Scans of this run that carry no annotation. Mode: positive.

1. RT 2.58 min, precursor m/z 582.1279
139.041/25
147.041/19
151.040/21
231.064/30
243.066/18
257.043/46
295.053/39
297.038/20
311.018/18
313.071/28
347.051/16
409.092/17
431.069/55
433.088/100
449.051/17
467.069/21
558.018/20

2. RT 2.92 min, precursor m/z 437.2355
275.013/6
285.003/6
303.013/73
304.016/11
437.233/100

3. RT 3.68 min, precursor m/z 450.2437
89.060/5
133.084/6
447.233/25
447.737/25
448.240/5
450.243/100

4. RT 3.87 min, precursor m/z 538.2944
133.082/4
137.061/2
535.286/7
535.788/5
538.296/100

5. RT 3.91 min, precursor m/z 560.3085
89.061/2
133.086/5
144.078/2
423.085/3
557.299/7
557.806/5
560.310/100

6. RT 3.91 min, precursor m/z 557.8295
89.060/100
133.084/95
221.139/66
424.082/76

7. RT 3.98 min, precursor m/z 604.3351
89.060/4
129.102/3
133.085/5
177.112/5
601.332/4
601.828/4
602.329/4
604.334/100

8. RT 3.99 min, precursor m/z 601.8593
89.058/25
102.068/22
111.070/21
124.080/29
131.071/18
133.086/100
146.092/18
155.098/28
177.111/62
441.982/19

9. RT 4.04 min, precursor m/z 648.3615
129.102/2
133.085/3
144.075/4
166.089/1
177.111/2
188.103/1
221.138/2
240.109/2
622.029/2
645.351/6
645.855/4
648.361/100

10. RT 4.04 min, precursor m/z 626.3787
541.008/11
542.009/3
559.017/3
622.026/5
623.030/100
624.033/27

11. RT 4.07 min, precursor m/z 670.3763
89.061/2
129.102/2
133.086/4
144.076/3
166.088/3
177.111/2
188.101/3
622.026/4
667.365/7
667.870/3
668.358/2
670.375/100

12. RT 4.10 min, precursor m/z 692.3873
120.080/3
133.083/7
144.075/2
173.127/5
177.117/3
188.103/2
689.373/7
689.884/4
690.383/2
692.388/100

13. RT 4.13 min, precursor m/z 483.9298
89.060/11
133.087/10
177.112/13
189.043/10
233.068/12
240.115/12
251.080/13
277.096/14
481.923/86
482.260/50
483.928/100

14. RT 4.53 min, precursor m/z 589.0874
58.044/7
80.055/27
87.043/6
89.060/60
102.067/35
124.081/39
131.067/8
133.085/100
144.076/30
146.093/21
155.098/16
166.089/22
168.104/6
177.111/48
188.101/9
221.137/12
587.326/7
587.572/8

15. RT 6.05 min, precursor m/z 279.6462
86.098/17
104.106/36
112.991/21
116.988/9
118.920/16
124.999/45
130.999/9
136.930/27
154.941/32
162.948/21
172.949/11
180.955/27
184.072/100
192.956/10
198.965/24
210.968/8
228.979/20
244.024/7

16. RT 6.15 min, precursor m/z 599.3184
122.059/10
155.005/6
173.018/7
188.094/17
220.035/11
276.066/7
339.288/100
340.293/31
516.316/18
517.314/5
518.324/6

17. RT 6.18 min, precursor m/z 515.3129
86.097/6
104.107/52
124.999/3
146.981/18
180.957/4
184.073/8
240.099/4
313.272/28
314.277/5
334.957/5
449.192/4
459.247/100
460.251/16
478.264/3
478.328/20
479.333/6
485.778/7
515.313/8

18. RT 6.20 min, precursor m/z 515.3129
104.106/42
105.109/5
146.982/18
313.272/29
314.277/5
459.247/100
460.254/20
478.325/8

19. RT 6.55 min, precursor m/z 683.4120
89.061/11
133.086/5
144.076/4
291.232/7
407.196/6
680.398/7
683.404/100

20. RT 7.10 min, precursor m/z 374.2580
81.068/6
95.086/9
109.100/6
112.991/4
131.001/38
133.103/4
149.011/26
167.024/7
197.120/9
206.127/5
223.049/4
263.237/5
319.194/37
320.194/7
337.204/100
338.208/14
341.194/3
355.219/9

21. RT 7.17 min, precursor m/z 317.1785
110.973/5
124.989/2
128.985/5
143.000/2
165.004/2
169.050/2
171.033/3
199.063/1
203.061/2
227.096/2
245.101/4
257.112/2
261.121/2
279.126/2
297.134/2
317.178/100

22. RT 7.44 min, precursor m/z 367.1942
132.995/4
165.023/5
169.020/4
209.050/4
227.057/5
267.096/4
367.194/100

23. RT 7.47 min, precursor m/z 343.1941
71.953/2
84.961/2
105.000/3
110.973/3
123.012/3
128.985/4
153.021/2
171.035/2
183.030/5
189.044/2
197.049/2
201.044/4
211.065/2
245.087/2
263.092/2
341.263/2
343.194/100

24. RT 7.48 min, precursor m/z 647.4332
343.193/100
344.197/25
361.206/27
362.207/9

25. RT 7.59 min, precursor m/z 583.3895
558.022/5
563.380/5
583.392/100

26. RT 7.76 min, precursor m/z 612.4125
117.090/4
447.285/5
609.339/7
612.414/100

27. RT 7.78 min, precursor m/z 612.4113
389.250/3
447.297/3
505.324/3
610.334/3
612.413/100

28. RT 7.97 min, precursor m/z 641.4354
117.090/3
389.253/3
447.292/3
505.332/5
641.434/100

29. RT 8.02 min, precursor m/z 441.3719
121.101/4
135.115/6
149.096/8
175.148/3
177.166/4
189.163/4
235.167/6
287.239/10
288.241/4
423.361/4
441.372/100

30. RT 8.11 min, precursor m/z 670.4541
80.948/4
166.088/4
175.132/4
389.249/7
506.333/4
670.454/100

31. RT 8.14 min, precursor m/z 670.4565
313.200/3
389.250/2
447.293/4
505.332/3
563.376/3
670.455/100

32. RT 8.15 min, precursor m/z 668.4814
389.254/61
447.297/100
505.340/49

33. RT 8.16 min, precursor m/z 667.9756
447.291/100
505.332/78
506.344/67
621.422/66

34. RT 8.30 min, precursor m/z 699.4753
157.104/6
389.253/4
447.296/4
621.416/5
699.478/100

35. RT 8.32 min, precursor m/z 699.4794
447.297/4
505.336/4
621.418/4
699.478/100

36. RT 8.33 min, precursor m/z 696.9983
389.248/96
447.292/100
621.417/77
693.460/51

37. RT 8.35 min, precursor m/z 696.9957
117.094/55
186.124/68
389.246/64
505.332/100
506.333/53

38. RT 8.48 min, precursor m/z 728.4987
389.247/5
447.289/4
505.337/5
563.376/4
728.495/100

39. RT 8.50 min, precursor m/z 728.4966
313.197/4
389.252/6
447.296/8
728.498/100

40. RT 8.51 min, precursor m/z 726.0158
186.121/77
447.292/100

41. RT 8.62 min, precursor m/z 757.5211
117.091/4
184.075/26
389.249/5
447.296/6
505.332/4
757.520/100

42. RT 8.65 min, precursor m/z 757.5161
184.074/16
389.237/5
447.291/7
563.369/4
757.517/100

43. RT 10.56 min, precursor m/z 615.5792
613.343/3
615.580/100

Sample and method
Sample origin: Homo sapiens
MS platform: impact
Study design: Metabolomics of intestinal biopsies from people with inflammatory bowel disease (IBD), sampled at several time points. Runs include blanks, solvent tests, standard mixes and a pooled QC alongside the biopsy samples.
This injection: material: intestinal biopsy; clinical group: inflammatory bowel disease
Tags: IBD, Biopsy, GNPS, metabolomics
MassIVE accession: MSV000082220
